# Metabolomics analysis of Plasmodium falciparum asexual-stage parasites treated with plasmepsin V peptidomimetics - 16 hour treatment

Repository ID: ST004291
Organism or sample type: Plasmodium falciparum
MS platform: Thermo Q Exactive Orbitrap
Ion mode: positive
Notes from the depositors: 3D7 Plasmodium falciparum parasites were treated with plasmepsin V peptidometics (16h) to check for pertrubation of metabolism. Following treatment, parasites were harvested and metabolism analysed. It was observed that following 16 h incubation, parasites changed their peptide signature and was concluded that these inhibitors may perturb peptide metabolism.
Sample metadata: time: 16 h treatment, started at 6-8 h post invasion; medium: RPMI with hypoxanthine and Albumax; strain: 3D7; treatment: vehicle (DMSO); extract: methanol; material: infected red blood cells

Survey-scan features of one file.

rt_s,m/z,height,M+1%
5,497.855,4.4e4,-
7,227.199,4.5e4,-
8,1180.704,4.3e4,-
9,128.971,4.0e4,-
10,980.262,3.6e4,-
11,413.287,4.5e4,-
12,623.828,3.8e4,-
14,854.296,5.6e4,-
14,1158.714,3.6e4,-
15,770.310,4.2e4,-
17,173.080,4.1e4,-
18,665.818,3.4e4,-
19,227.151,4.3e4,-
25,916.294,4.7e4,-
27,128.942,3.9e4,-
27,1231.707,3.7e4,-
28,885.292,4.8e4,116
28,581.836,3.5e4,-
30,227.199,4.5e4,-
30,196.133,3.6e4,-
35,453.277,4.7e4,-
35,790.319,3.9e4,-
36,874.301,3.5e4,-
37,128.965,3.8e4,-
38,1012.737,3.5e4,-
39,1200.712,4.3e4,-
39,782.772,4.0e4,-
40,665.818,4.7e4,-
40,1001.745,4.1e4,-
41,352.754,4.4e4,-
41,748.828,3.6e4,-
44,707.810,4.3e4,-
44,633.347,3.5e4,-
46,664.348,3.8e4,-
47,100.112,6.9e4,-
48,592.800,5.6e4,-
49,173.080,5.0e4,-
49,128.962,4.6e4,-
51,453.409,4.9e4,-
51,1200.712,3.4e4,-
